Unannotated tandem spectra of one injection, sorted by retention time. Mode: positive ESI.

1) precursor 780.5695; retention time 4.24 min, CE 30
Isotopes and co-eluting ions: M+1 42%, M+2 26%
92.1021:342 118.1227:999 135.1100:208 452.0562:208

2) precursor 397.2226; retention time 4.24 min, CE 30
51.9054:622 83.0867:999 109.1015:903 125.0579:699

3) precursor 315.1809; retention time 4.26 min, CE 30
69.9147:381 88.1127:999 116.8961:376 303.8015:417

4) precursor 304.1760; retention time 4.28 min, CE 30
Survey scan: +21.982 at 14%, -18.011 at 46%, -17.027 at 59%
66.2265:773 68.5381:754 101.0605:999 215.6761:836 248.6766:990

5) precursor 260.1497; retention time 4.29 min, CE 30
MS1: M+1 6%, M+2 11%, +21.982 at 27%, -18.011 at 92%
60.9127:492 61.9759:557 68.0807:514 74.9092:599 98.9755:999 143.9737:570 194.7752:609

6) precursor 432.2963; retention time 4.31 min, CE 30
88.1127:999 103.8919:235 215.7899:239 249.1166:218 265.0323:292

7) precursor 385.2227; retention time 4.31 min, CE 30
54.5306:709 66.3036:788 73.0151:743 85.2140:828 85.6752:741 135.1714:848 192.1296:843 202.5318:999 335.5049:898

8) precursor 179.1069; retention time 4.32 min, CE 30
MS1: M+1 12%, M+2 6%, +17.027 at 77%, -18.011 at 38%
92.1018:119 95.0863:191 107.0862:66 109.1018:164 119.0860:107 121.0647:163 121.1013:383 123.0812:81 133.1013:213 135.0806:96 137.0964:999 161.0963:186 179.1060:913

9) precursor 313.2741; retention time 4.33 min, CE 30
57.0706:502 65.9851:372 76.9072:418 81.0701:524 91.0549:744 95.0862:807 108.9018:515 109.1021:910 123.1172:551 147.0349:575 185.0964:999 313.2716:574

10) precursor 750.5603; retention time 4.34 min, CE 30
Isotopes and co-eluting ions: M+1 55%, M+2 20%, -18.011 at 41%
84.9001:49 88.1128:999 92.1045:117 259.0238:54 458.2348:52 474.5369:50 482.8798:57 693.1166:65

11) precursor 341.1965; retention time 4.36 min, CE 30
83.0865:614 92.1023:786 97.0653:999 97.1020:641 123.0808:699 173.0967:977 197.0719:486

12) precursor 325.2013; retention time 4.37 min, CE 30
69.8789:708 109.1020:799 121.1016:999 284.0769:829

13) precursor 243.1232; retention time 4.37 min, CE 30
65.9631:337 92.1011:488 92.1062:460 97.0655:999 109.1017:373 115.0761:447 137.0965:533 171.0622:391 192.8664:355

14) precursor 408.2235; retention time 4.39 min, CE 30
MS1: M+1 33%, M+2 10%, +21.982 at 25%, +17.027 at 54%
54.0063:362 92.1018:999 97.0652:520 376.0452:509 380.1430:505

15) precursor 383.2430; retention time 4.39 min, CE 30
59.0612:999 76.8823:840 92.1042:718 106.0887:759 109.1021:879 143.9604:720 194.7676:694 231.1716:679 267.9595:719

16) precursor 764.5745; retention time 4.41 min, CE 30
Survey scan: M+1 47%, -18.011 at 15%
80.9467:61 84.8919:59 92.1022:108 102.1283:999 216.9017:70 264.2457:69 266.0789:66 387.9681:73 388.8675:66 449.4438:89

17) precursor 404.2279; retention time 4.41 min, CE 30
54.9960:265 75.8996:280 88.1128:999 92.1013:454 109.0651:304 116.8959:286 376.2898:369

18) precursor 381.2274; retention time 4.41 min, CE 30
59.9696:290 87.0108:343 92.0997:694 92.1055:999 180.8125:307 190.1094:326 249.9424:332 278.3001:351 303.1249:309 306.6790:314

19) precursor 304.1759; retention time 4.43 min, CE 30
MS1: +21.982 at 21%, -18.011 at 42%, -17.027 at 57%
75.0154:814 92.1042:999 112.8666:829 159.9768:801 176.0901:932 236.2730:906 239.1419:789

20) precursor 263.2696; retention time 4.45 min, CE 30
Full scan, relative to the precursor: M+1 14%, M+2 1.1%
86.0971:30 118.1228:22 132.1385:999 146.1540:97

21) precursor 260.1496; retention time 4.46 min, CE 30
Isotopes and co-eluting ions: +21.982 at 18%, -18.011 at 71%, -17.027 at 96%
63.9443:229 92.1038:999 97.0651:287 133.1288:291 140.1013:312 209.9897:300

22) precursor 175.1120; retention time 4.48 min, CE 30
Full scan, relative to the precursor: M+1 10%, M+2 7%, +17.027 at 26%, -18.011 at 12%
70.0644:111 84.9580:109 92.1039:264 115.0504:213 119.0852:268 133.1009:257 147.1165:185 157.1015:129 175.1115:999

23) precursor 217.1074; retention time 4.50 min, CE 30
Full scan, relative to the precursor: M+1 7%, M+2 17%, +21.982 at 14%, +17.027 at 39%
61.0391:297 72.0944:249 92.1034:417 111.0442:522 114.0919:648 155.0703:999 173.0811:786 217.1063:677

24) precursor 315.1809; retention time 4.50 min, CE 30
60.0817:537 69.0653:687 81.9345:581 88.1126:999 109.1022:795 198.0358:630 212.2003:779

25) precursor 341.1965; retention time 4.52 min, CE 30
89.0579:576 92.1040:612 95.0856:677 97.0653:903 107.0859:655 123.0810:629 123.1168:999 128.9084:670 173.0966:788

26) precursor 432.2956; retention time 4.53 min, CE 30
55.0197:191 88.1127:999 143.0382:272 282.9669:324

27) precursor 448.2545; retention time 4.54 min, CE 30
88.1128:999 102.1281:355 112.8414:340 179.0202:289 185.9645:282 226.1580:290 319.3345:262 346.9246:283

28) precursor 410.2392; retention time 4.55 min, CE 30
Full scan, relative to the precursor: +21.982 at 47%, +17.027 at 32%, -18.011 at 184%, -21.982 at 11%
220.9515:999 225.0746:689 253.2785:758 282.9818:979

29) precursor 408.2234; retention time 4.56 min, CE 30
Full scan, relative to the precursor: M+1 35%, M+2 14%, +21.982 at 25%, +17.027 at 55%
57.3675:679 69.5592:602 92.1027:999 98.3594:588 99.0449:653 152.6141:718

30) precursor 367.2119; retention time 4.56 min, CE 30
57.9571:521 92.1024:999 321.9734:444 339.2710:445

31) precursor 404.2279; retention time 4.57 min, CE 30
88.1128:999 92.1005:357 105.9045:370 308.1839:395

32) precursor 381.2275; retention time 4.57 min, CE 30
141.1281:873 174.0666:844 230.2771:999 306.3799:891 348.3411:918

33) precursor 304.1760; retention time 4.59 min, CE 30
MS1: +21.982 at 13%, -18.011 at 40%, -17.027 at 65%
50.6832:680 51.2382:777 54.1424:740 54.4775:819 74.7467:908 96.3501:863 269.4427:999 271.0633:926

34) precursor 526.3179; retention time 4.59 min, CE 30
88.1128:999 111.9378:342 135.0803:769 209.1170:834 223.1083:360 283.0428:420 319.0292:418 333.2642:396 406.3078:406 445.2110:418

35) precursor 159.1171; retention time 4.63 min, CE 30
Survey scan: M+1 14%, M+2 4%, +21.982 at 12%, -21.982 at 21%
83.0428:100 98.9762:95 98.9848:327 99.0447:278 99.0810:288 118.1231:270 131.0860:119 144.0939:113 159.1172:999

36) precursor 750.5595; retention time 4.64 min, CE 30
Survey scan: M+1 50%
78.9281:57 88.1128:999 92.1011:91 92.1061:77 117.1000:48 241.1078:54 452.5286:52

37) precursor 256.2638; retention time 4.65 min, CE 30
53.5812:177 84.4286:221 103.5398:260 256.2632:999

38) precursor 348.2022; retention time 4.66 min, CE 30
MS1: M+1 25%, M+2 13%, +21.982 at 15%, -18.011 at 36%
58.9273:235 81.9352:253 92.1027:539 109.0653:370 169.0862:999 187.8324:291

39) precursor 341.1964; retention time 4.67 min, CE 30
57.0825:443 81.0707:490 83.0860:553 88.8895:433 92.1005:599 92.1055:999 111.0458:507 121.1013:596 173.0957:813 191.8858:528

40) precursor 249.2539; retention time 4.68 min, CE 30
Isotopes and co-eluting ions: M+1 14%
86.0972:32 118.1230:413 132.1385:999

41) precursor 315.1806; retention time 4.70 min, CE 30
88.1128:940 92.1042:999 98.9944:488 123.0808:610 125.0967:635 161.8080:522 169.0852:738 186.1471:479 188.8844:532 192.8527:493

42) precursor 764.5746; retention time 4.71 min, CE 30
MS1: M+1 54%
63.9370:69 92.1023:142 102.1283:999 275.8675:84 276.2855:86 321.3168:90 602.7958:89

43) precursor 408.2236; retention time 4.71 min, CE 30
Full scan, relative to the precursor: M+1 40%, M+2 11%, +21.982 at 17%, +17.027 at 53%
82.9151:714 88.1126:999 92.1006:942 104.9361:821

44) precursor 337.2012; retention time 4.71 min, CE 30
59.0300:258 69.0707:486 73.9313:324 73.9353:357 88.0632:301 92.1050:999 95.0861:484

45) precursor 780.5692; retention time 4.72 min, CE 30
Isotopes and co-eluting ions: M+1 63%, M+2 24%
118.1230:999 240.0460:239 298.3712:232 329.1158:225 377.9694:261

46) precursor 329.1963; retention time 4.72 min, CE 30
55.9010:315 60.0384:374 83.8898:378 92.0998:453 92.1049:999 98.9848:853 102.1283:716 113.0145:426 117.8591:446 168.0564:463

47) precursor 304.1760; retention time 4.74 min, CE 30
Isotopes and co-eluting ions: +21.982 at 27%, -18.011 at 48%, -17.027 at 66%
88.0753:542 91.0543:514 92.1027:999 180.9135:507

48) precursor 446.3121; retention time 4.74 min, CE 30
88.1128:999 92.1041:287 343.2841:273 374.4498:305

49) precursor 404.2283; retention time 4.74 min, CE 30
88.1129:991 92.1031:999 135.1162:468 288.9799:460

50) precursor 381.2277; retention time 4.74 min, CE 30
50.8300:660 53.6076:696 54.6873:999 88.0713:957 144.4191:977 312.7857:986

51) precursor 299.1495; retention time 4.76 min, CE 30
59.1796:856 81.5455:798 88.4392:858 91.2544:863 113.8557:803 228.5611:999

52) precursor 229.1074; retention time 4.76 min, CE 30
67.0558:482 81.1038:376 92.1013:659 92.1159:440 107.0860:436 109.0657:999 135.0803:724 159.0775:500

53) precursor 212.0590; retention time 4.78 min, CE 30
51.9585:55 92.1025:110 100.0764:114 129.0251:71 195.0567:123 212.0587:999

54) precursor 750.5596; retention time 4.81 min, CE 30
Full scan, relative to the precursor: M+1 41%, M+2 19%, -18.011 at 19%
52.9186:315 88.1128:729 92.1058:999 102.8485:336 235.9125:370 522.7119:420

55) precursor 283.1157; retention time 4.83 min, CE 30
65.9403:432 67.9042:666 92.1035:549 109.1017:711 118.8365:547 123.0819:824 165.1655:565 283.1148:999

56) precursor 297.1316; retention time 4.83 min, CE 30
70.0390:803 82.9459:770 92.1027:842 118.0080:786 203.1546:827 282.9725:999

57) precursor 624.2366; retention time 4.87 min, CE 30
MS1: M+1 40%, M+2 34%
69.9460:547 71.0690:672 92.1018:709 160.1558:742 239.0961:999 251.7243:905 483.1125:760

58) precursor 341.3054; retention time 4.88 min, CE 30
57.0345:342 57.0708:798 64.0950:370 71.0861:747 85.0653:483 85.1018:600 92.1018:521 95.0861:531 123.8527:459 214.8348:456 254.8880:461 341.3042:999

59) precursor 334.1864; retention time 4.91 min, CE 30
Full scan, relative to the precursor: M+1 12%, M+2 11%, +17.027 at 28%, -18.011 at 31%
54.0160:395 75.0951:330 92.1033:999 235.0323:415 304.0636:470 304.7777:511

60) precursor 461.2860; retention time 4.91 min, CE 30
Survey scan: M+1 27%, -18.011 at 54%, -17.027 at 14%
59.0614:999 92.1046:226 116.8554:201 279.8730:197 397.7841:229

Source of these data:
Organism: Homo sapiens
MS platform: Thermo Q Exactive Orbitrap
Extract: methanol
Strain: A375
Material: melanoma cells
Method: positive ion mode, C18 reversed phase
Run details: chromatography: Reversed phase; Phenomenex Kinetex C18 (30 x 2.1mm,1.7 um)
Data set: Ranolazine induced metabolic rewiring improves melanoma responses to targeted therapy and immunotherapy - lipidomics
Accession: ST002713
